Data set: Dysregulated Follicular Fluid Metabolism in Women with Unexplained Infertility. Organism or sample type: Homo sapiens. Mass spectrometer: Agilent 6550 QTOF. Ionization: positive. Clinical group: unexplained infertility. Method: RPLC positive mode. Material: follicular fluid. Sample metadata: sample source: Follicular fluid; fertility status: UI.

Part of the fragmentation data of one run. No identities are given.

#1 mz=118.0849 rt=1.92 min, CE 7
mz,intensity
118.0848,999

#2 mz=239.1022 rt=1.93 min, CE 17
mz,intensity
112.0960,39
114.9809,35
131.1148,283
132.1222,23
137.9827,22
138.9603,53
140.9568,51
149.0572,23
152.0354,93
161.9783,25
164.9753,19
165.0879,20
179.9843,30
182.0724,22
192.0552,26
198.9956,27
237.0884,43
239.1019,999

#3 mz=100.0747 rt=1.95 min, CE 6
mz,intensity
100.0386,73
100.0816,999

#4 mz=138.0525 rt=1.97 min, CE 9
mz,intensity
120.0427,50
121.0359,7
138.0523,999

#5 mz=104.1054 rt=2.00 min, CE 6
mz,intensity
103.0497,8
104.1052,999
104.1348,9
104.3581,11

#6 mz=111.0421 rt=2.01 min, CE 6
mz,intensity
110.0705,13
111.0420,999
111.0778,62

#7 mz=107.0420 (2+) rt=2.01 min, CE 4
mz,intensity
109.0816,674
111.0767,999

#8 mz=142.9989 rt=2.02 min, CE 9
mz,intensity
101.0152,785
102.0092,699
102.9505,702
103.9532,825
111.0413,552
115.0503,999
117.0654,283
127.0219,261
143.0006,280

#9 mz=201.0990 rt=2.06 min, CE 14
mz,intensity
114.9678,26
114.9830,71
115.0550,45
115.0852,25
116.9818,28
119.9882,45
130.0614,55
132.0784,235
133.0818,34
140.1168,42
142.0612,85
142.9979,172
158.0799,64
159.0892,999
160.0701,28
160.0922,156
184.0715,55
201.0969,125

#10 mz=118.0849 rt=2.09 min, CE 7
mz,intensity
118.0618,12
118.0847,999

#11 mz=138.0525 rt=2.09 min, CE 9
mz,intensity
110.0586,16
120.0422,7
121.0201,10
121.0367,6
122.0650,8
136.0388,8
138.0524,999

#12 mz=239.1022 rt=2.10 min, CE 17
mz,intensity
100.0733,22
112.0977,30
126.1109,32
131.1158,232
135.0432,20
140.9562,23
141.0368,32
141.1369,21
143.1160,36
152.0354,69
164.0323,17
178.9920,27
179.9886,50
180.8950,14
180.9881,24
195.0791,15
221.0939,52
239.1017,999

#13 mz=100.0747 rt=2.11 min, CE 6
mz,intensity
100.0177,181
100.0384,131
100.0832,999
100.3103,38

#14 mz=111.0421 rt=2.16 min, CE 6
mz,intensity
111.0422,999
111.0773,80
111.2776,11

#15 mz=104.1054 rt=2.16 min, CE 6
mz,intensity
104.1057,999
104.2041,10

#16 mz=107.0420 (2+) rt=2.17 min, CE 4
mz,intensity
109.0964,329
110.0696,999

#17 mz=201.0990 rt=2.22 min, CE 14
mz,intensity
111.0752,42
114.9826,68
117.0570,30
132.0779,210
133.0833,61
142.0621,189
142.9978,161
143.0261,53
154.1028,34
156.0781,36
157.0828,36
158.0837,43
159.0888,999
160.0720,35
160.0916,108
161.0756,30
185.0315,48
201.0987,156

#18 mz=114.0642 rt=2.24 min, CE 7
mz,intensity
100.9391,51
114.0641,999

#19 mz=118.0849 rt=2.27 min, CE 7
mz,intensity
118.0628,71
118.0843,999

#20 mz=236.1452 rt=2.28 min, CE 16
mz,intensity
110.0667,11
111.0429,16
118.9905,14
120.9809,13
131.0666,17
135.9637,20
138.9608,11
142.0438,19
143.0381,13
144.0988,63
152.9076,15
160.9814,26
163.0707,11
174.0661,21
179.0403,35
195.0839,18
197.0005,54
236.1453,999

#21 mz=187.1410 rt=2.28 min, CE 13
mz,intensity
100.0723,51
106.0621,64
115.0516,81
118.0630,539
118.9681,80
127.0314,51
129.0257,57
129.9897,209
130.0841,382
132.0418,66
142.0627,54
142.1195,460
143.0714,139
144.0775,240
146.0572,999
147.0607,49
170.0566,326
187.1405,628

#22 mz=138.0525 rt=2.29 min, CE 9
mz,intensity
109.0271,9
119.0288,14
120.0418,108
121.0439,21
122.0183,11
138.0520,999

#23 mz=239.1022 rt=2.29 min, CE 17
mz,intensity
101.0783,24
108.0404,27
112.0971,39
122.9472,19
128.0927,32
131.1150,132
138.9615,33
140.9549,25
143.1138,53
148.0334,21
149.0597,35
152.0350,108
153.0200,19
179.9875,48
181.0926,22
198.9997,45
237.0860,61
239.1015,999

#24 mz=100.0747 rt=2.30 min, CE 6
mz,intensity
100.0200,226
100.0813,999
100.2440,17
100.3731,58

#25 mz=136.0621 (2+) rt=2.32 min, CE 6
mz,intensity
101.0160,91
107.0401,157
109.0089,41
118.0616,61
118.9903,140
119.0263,579
121.0853,58
136.0584,998
138.0517,999
138.0880,121

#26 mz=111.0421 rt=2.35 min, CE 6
mz,intensity
111.0418,999
111.0783,52

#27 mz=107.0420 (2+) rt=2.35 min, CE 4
mz,intensity
109.0744,505
110.0556,999

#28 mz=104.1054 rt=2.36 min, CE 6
mz,intensity
103.0528,51
104.0524,37
104.0687,88
104.1059,999

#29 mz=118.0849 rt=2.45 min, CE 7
mz,intensity
103.0531,37
118.0846,999

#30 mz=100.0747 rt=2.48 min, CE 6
mz,intensity
100.0379,423
100.0763,999
100.1086,128

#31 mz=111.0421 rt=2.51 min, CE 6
mz,intensity
110.0623,9
111.0423,999
111.0782,129
111.3558,20

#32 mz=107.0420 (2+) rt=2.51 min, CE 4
mz,intensity
107.0455,999
109.0816,225
110.0587,356

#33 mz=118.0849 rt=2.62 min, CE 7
mz,intensity
101.0161,13
118.0844,999

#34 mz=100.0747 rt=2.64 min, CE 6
mz,intensity
100.0184,237
100.0310,96
100.0812,999

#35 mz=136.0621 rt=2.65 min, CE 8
mz,intensity
101.0161,26
106.9462,50
107.0463,69
108.0410,410
108.0656,70
111.0657,72
116.9895,135
119.0291,236
120.0429,82
121.0354,74
136.0584,999

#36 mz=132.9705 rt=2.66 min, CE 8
mz,intensity
100.0259,351
104.9031,386
105.0692,999
107.0469,869
114.0141,167
115.0051,249
115.0510,136
116.0495,209
117.0496,359

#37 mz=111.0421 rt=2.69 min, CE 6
mz,intensity
110.0673,13
111.0418,999
111.0782,105

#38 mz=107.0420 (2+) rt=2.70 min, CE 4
mz,intensity
108.9130,116
109.0740,999

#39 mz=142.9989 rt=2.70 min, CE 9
mz,intensity
100.0733,440
102.0091,448
103.0459,278
103.9565,139
112.0740,393
116.0568,523
116.1028,516
117.0664,532
124.0743,401
126.1225,999
142.9995,938

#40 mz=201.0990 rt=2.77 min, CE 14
mz,intensity
100.0374,93
100.9531,67
114.0882,45
114.9381,52
114.9810,98
115.9801,60
116.0533,37
117.0554,70
132.0780,281
142.9988,349
143.9935,52
144.0604,54
158.9697,43
159.0892,999
160.0919,108
170.0187,47
173.0565,39
201.0994,95

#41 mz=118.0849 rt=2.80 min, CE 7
mz,intensity
103.0530,6
118.0847,999

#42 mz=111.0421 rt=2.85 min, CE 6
mz,intensity
110.0660,17
111.0110,21
111.0424,999
111.0774,55

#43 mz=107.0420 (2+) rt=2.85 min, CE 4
mz,intensity
109.0567,722
109.0789,318
109.0998,999
109.1871,687

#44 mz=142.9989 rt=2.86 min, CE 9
mz,intensity
101.0323,260
101.9844,681
102.9929,233
103.0502,288
111.0400,371
117.0534,618
117.0672,938
126.0518,119
128.0460,307
129.0765,999

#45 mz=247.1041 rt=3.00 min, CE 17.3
mz,intensity
129.9923,46
130.0624,223
132.0782,119
132.9703,134
144.0775,69
146.0574,346
158.0800,36
159.0891,743
160.0926,92
169.0729,58
170.0579,78
183.0898,48
184.0729,49
187.0845,46
188.0667,999
189.0710,37
191.0773,31
201.0988,148

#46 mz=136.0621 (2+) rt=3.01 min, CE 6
mz,intensity
101.0163,90
107.0400,171
107.0831,104
108.0412,151
108.0662,14
109.0635,50
116.9931,69
119.0248,65
119.0593,241
119.0816,155
119.2598,44
120.0490,19
136.0588,999
138.0611,109
138.0882,379

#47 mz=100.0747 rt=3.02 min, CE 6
mz,intensity
100.0210,107
100.0455,278
100.0780,999
100.2127,63

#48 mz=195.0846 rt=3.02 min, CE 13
mz,intensity
104.0064,44
105.0570,60
109.0715,34
110.0693,83
113.9613,117
117.0534,30
119.9841,25
123.0404,56
135.0409,187
136.0450,85
136.9733,38
136.9890,38
138.0643,862
154.0699,63
154.9741,45
166.0849,29
177.0519,28
195.0842,999

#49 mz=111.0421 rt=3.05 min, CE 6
mz,intensity
110.0576,7
111.0425,999
111.0780,91
111.1132,28

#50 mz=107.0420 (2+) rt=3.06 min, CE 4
mz,intensity
108.7037,525
109.0606,999
109.0832,671

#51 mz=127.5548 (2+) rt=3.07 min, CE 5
mz,intensity
103.0530,149
107.0433,161
109.0655,74
129.0645,168
129.1004,53
130.0628,999
130.0842,110
130.1038,107
130.1577,146
206.8317,58
206.8574,20

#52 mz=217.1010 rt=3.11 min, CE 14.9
mz,intensity
100.0283,46
101.0153,48
112.9660,50
112.9865,45
114.9824,342
115.9821,95
116.9931,107
118.9909,252
129.0527,56
135.0515,54
140.9588,43
141.0473,165
142.1199,39
143.0235,38
158.9709,89
172.9976,62
198.9998,60
217.1009,999

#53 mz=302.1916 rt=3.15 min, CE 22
mz,intensity
101.0224,43
102.0895,999
103.0932,63
121.0975,34
123.1145,329
124.1174,49
184.1652,20
185.8804,21
200.0672,28
200.0832,35
302.1919,158

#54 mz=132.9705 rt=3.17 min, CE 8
mz,intensity
103.0317,217
103.0496,123
105.0673,531
107.0477,67
107.0866,120
108.0403,511
113.9647,53
117.0445,999
119.1501,117
132.9682,693

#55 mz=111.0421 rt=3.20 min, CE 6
mz,intensity
110.0582,31
111.0422,999
111.0779,113

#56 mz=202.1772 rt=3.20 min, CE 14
mz,intensity
102.0896,804
103.0928,51
123.1154,52
146.1135,26
159.0877,20
202.1768,999

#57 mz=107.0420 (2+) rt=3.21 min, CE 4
mz,intensity
109.0817,315
109.0962,999

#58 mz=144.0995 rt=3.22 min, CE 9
mz,intensity
102.0524,16
102.0901,7
111.0400,6
116.1054,7
117.0534,6
117.0685,6
127.0226,5
144.0993,999

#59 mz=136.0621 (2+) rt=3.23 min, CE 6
mz,intensity
100.9317,61
101.0167,171
105.0673,49
107.0474,93
117.0421,40
118.9867,124
119.0254,70
119.9917,183
120.0374,137
120.0519,128
136.0586,999
138.0526,223
138.0872,184
208.1068,13

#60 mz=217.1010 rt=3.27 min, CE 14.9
mz,intensity
101.0162,42
101.9458,24
114.9829,109
116.9743,21
117.9912,31
118.9887,48
141.0500,36
142.1162,28
143.0424,24
146.0914,21
159.0278,26
160.0518,43
160.1088,44
161.0358,26
175.0321,25
176.9219,21
180.9438,23
217.1008,999
